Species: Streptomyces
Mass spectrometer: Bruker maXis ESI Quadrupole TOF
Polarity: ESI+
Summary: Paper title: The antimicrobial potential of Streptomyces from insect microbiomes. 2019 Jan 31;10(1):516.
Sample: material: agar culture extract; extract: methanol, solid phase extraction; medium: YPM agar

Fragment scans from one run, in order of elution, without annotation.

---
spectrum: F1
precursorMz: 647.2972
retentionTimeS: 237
peak_list:
- [629.2838, 1]
- [634.2367, 1]
- [645.2764, 2]
- [647.2946, 100]

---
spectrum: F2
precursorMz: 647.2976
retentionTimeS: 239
peak_list:
- [647.2946, 100]
- [647.4481, 1]

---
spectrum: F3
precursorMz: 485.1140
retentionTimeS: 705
peak_list:
- [149.0471, 3]
- [207.0339, 15]
- [208.0328, 8]
- [209.0321, 5]
- [223.0643, 13]
- [224.0643, 6]
- [225.0466, 3]
- [225.0618, 4]
- [267.9997, 3]
- [281.0504, 15]
- [282.0522, 18]
- [283.0492, 11]
- [423.1874, 6]
- [485.1115, 100]

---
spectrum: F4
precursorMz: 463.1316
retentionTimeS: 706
peak_list:
- [207.0327, 100]
- [208.0343, 14]
- [209.0318, 9]
- [223.0646, 46]
- [224.0633, 11]
- [225.0437, 23]
- [266.9990, 22]
- [281.0508, 97]
- [282.0521, 26]
- [283.0487, 15]
- [299.0619, 13]
- [299.2579, 14]
- [401.2051, 11]
- [419.2163, 20]

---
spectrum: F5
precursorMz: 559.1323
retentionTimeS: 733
peak_list:
- [207.0329, 6]
- [208.0327, 3]
- [223.0643, 6]
- [224.0645, 4]
- [266.9998, 6]
- [267.9996, 3]
- [268.9967, 3]
- [281.0506, 5]
- [282.0515, 4]
- [283.0484, 3]
- [355.0692, 5]
- [356.0699, 7]
- [357.0671, 6]
- [559.1300, 100]

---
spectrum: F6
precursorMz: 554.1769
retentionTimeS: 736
peak_list:
- [207.0329, 76]
- [223.0644, 71]
- [224.0651, 12]
- [225.0435, 12]
- [266.9991, 87]
- [267.9995, 20]
- [281.0508, 73]
- [282.0515, 16]
- [283.0496, 12]
- [285.0101, 14]
- [341.0161, 15]
- [355.0690, 100]
- [356.0688, 29]
- [357.0670, 21]

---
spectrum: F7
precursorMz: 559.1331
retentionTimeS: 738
peak_list:
- [207.0329, 8]
- [223.0639, 6]
- [225.0425, 3]
- [266.9995, 8]
- [268.0002, 4]
- [268.9966, 9]
- [281.0519, 6]
- [282.0519, 5]
- [283.0484, 4]
- [355.0683, 6]
- [356.0709, 10]
- [357.0709, 8]
- [358.0691, 4]
- [559.1305, 100]

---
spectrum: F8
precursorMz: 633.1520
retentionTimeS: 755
peak_list:
- [207.0333, 4]
- [223.0643, 6]
- [266.9995, 8]
- [268.0004, 3]
- [268.9978, 3]
- [281.0511, 6]
- [282.0521, 4]
- [341.0179, 4]
- [343.0147, 3]
- [355.0692, 12]
- [356.0699, 8]
- [357.0670, 8]
- [358.0673, 3]
- [633.1495, 100]

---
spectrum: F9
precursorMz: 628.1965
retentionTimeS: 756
peak_list:
- [207.0334, 22]
- [223.0644, 33]
- [224.0653, 7]
- [266.9993, 50]
- [267.9994, 11]
- [268.9980, 6]
- [281.0515, 43]
- [282.0519, 9]
- [299.0616, 7]
- [341.0180, 28]
- [342.0186, 6]
- [355.0699, 100]
- [356.0705, 30]
- [357.0679, 15]

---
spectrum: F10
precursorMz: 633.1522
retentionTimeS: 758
peak_list:
- [207.0333, 4]
- [223.0640, 6]
- [224.0659, 3]
- [266.9993, 8]
- [267.9994, 3]
- [268.9972, 3]
- [281.0511, 7]
- [282.0516, 4]
- [283.0491, 4]
- [341.0180, 4]
- [355.0696, 11]
- [356.0700, 7]
- [357.0679, 8]
- [633.1493, 100]

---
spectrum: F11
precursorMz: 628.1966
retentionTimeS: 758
peak_list:
- [207.0332, 26]
- [223.0643, 36]
- [266.9991, 57]
- [267.9989, 11]
- [268.9968, 7]
- [281.0510, 47]
- [282.0516, 10]
- [285.0092, 8]
- [341.0177, 30]
- [342.0177, 12]
- [355.0698, 100]
- [356.0699, 31]
- [357.0677, 17]
- [371.1000, 7]

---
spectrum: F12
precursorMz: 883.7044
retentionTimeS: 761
peak_list:
- [200.9522, 5]
- [881.7064, 31]
- [883.7010, 100]

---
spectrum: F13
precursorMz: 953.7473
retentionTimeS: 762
peak_list:
- [158.9651, 7]
- [200.9546, 7]
- [226.9530, 9]
- [263.0960, 7]
- [297.2952, 7]
- [953.7462, 100]

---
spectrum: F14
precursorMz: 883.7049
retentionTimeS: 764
peak_list:
- [226.9506, 5]
- [881.7053, 34]
- [883.7019, 100]

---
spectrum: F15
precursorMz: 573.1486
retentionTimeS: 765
peak_list:
- [223.0633, 7]
- [225.0604, 6]
- [237.0799, 14]
- [238.0805, 9]
- [239.0774, 6]
- [266.9985, 10]
- [267.9992, 6]
- [281.0515, 16]
- [282.0514, 10]
- [283.0487, 10]
- [299.0621, 6]
- [355.0679, 5]
- [357.0680, 7]
- [573.1458, 100]

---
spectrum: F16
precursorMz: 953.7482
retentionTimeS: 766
peak_list:
- [200.9532, 8]
- [226.9509, 7]
- [297.2979, 7]
- [529.4285, 6]
- [530.4313, 5]
- [953.7454, 100]

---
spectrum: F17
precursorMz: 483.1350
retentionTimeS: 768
peak_list:
- [207.0329, 20]
- [208.0331, 16]
- [221.0847, 12]
- [223.0648, 19]
- [224.0654, 13]
- [267.0001, 15]
- [268.0008, 16]
- [268.9975, 15]
- [281.0509, 36]
- [282.0515, 33]
- [283.0492, 27]
- [356.0713, 15]
- [357.0671, 11]
- [483.1328, 100]

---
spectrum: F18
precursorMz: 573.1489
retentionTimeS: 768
peak_list:
- [207.0327, 5]
- [223.0640, 5]
- [237.0800, 15]
- [238.0800, 8]
- [239.0785, 6]
- [266.9997, 7]
- [268.9982, 5]
- [281.0516, 12]
- [282.0524, 10]
- [283.0485, 7]
- [355.0688, 7]
- [356.0704, 6]
- [357.0676, 6]
- [573.1462, 100]

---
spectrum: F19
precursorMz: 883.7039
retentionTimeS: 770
peak_list:
- [200.9536, 3]
- [301.2103, 3]
- [411.1855, 3]
- [881.7030, 34]
- [883.7009, 100]

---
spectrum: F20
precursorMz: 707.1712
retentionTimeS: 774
peak_list:
- [207.0332, 3]
- [223.0645, 5]
- [266.9991, 6]
- [267.9994, 3]
- [281.0512, 6]
- [282.0520, 3]
- [283.0493, 3]
- [341.0173, 9]
- [342.0182, 5]
- [343.0157, 4]
- [355.0699, 12]
- [356.0703, 9]
- [357.0678, 6]
- [707.1684, 100]

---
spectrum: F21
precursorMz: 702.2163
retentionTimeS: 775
peak_list:
- [207.0336, 18]
- [223.0645, 32]
- [266.9994, 38]
- [281.0518, 46]
- [282.0526, 11]
- [299.0625, 8]
- [341.0183, 55]
- [342.0179, 17]
- [343.0152, 10]
- [355.0700, 100]
- [356.0705, 27]
- [357.0680, 17]
- [371.1011, 7]
- [429.0885, 14]

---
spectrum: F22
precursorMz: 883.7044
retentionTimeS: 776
peak_list:
- [200.9533, 5]
- [226.9528, 4]
- [301.2126, 2]
- [478.8820, 3]
- [881.7063, 36]
- [883.7021, 100]

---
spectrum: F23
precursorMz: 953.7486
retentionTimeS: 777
peak_list:
- [179.0019, 2]
- [200.9532, 6]
- [226.9526, 2]
- [529.4243, 3]
- [530.4312, 2]
- [953.7440, 100]

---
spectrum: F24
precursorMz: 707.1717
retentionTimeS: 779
peak_list:
- [207.0331, 5]
- [223.0639, 7]
- [266.9998, 13]
- [267.9980, 7]
- [268.9962, 6]
- [281.0523, 8]
- [282.0511, 7]
- [341.0184, 16]
- [342.0174, 9]
- [343.0148, 13]
- [355.0683, 20]
- [356.0703, 13]
- [357.0674, 12]
- [707.1673, 100]

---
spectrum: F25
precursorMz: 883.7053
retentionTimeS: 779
peak_list:
- [200.9533, 4]
- [771.6636, 3]
- [772.6763, 2]
- [881.7051, 40]
- [883.7017, 100]

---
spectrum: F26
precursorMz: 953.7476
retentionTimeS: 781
peak_list:
- [179.0010, 2]
- [200.9539, 2]
- [226.9518, 2]
- [278.1513, 3]
- [297.2976, 7]
- [298.2992, 2]
- [311.3128, 2]
- [329.3216, 2]
- [432.2856, 2]
- [698.6191, 2]
- [949.8270, 2]
- [951.7229, 2]
- [953.7446, 100]

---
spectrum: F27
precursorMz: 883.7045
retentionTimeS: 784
peak_list:
- [413.2665, 4]
- [783.6885, 2]
- [881.6125, 3]
- [881.7039, 36]
- [883.7001, 100]

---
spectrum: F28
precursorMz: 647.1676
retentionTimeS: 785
peak_list:
- [223.0647, 4]
- [237.0800, 14]
- [238.0812, 5]
- [266.9991, 10]
- [268.0001, 5]
- [268.9973, 4]
- [281.0514, 9]
- [282.0518, 4]
- [341.0175, 5]
- [343.0165, 5]
- [355.0699, 16]
- [356.0707, 10]
- [357.0678, 10]
- [647.1653, 100]

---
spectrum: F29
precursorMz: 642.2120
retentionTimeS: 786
peak_list:
- [207.0334, 11]
- [221.0850, 7]
- [223.0642, 15]
- [237.0798, 64]
- [238.0807, 11]
- [266.9994, 47]
- [267.9993, 10]
- [281.0516, 45]
- [282.0519, 10]
- [341.0175, 32]
- [342.0180, 9]
- [355.0697, 100]
- [356.0701, 28]
- [357.0678, 17]

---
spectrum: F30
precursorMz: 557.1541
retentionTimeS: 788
peak_list:
- [207.0335, 7]
- [216.9418, 4]
- [223.0646, 7]
- [224.0640, 4]
- [266.9998, 9]
- [267.9991, 6]
- [268.9977, 5]
- [281.0510, 11]
- [282.0516, 9]
- [283.0493, 7]
- [355.0699, 7]
- [356.0712, 7]
- [357.0670, 7]
- [557.1516, 100]
